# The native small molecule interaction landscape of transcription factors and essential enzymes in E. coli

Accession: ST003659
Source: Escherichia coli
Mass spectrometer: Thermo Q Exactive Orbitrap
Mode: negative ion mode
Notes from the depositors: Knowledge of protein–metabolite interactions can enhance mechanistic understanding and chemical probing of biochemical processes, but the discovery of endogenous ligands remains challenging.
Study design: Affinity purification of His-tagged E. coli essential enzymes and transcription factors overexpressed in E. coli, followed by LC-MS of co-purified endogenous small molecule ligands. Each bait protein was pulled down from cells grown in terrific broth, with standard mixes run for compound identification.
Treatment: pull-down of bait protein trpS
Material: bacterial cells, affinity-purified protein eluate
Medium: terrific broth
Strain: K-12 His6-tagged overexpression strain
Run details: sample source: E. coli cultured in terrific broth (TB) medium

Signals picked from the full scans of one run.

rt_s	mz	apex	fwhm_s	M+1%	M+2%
66	639.819	4.9e5	9	-	-
66	661.771	4.0e5	18	-	-
66	679.811	3.8e5	8	-	-
66	375.934	3.4e5	11	-	-
66	718.274	3.3e5	8	-	-
66	536.842	3.0e5	12	-	-
66	441.905	2.8e5	8	-	-
66	338.929	2.7e5	12	-	-
66	892.711	2.7e5	9	-	-
66	470.871	2.6e5	13	-	-
66	1144.631	2.6e5	9	-	-
66	216.968	2.4e5	13	-	-
66	495.877	2.4e5	9	-	-
66	1120.631	2.3e5	7	-	-
66	906.685	2.1e5	9	-	-
66	964.682	2.0e5	8	-	-
66	295.946	2.0e5	9	-	-
66	438.914	1.9e5	11	-	-
66	401.910	1.9e5	9	-	-
66	154.993	1.9e5	9	-	-
66	785.777	1.7e5	6	-	-
66	569.804	1.6e5	11	-	-
66	930.202	1.5e5	7	-	-
66	547.870	1.4e5	8	-	-
66	748.773	1.4e5	8	-	-
66	785.253	1.4e5	9	-	-
66	959.666	1.3e5	9	-	-
66	682.798	1.3e5	7	-	-
66	481.899	1.3e5	9	-	-
67	293.931	6.4e6	12	3	2
67	359.902	5.9e6	12	3	3
67	824.724	5.0e6	12	15	12
67	227.958	4.6e6	13	-	-
67	399.895	4.4e6	11	-	-
67	718.760	4.2e6	11	19	-
67	296.919	3.7e6	16	4	-
67	362.891	3.4e6	16	5	-
67	930.689	3.3e6	12	16	12
67	465.866	2.8e6	11	6	-
67	665.778	2.5e6	9	32	-
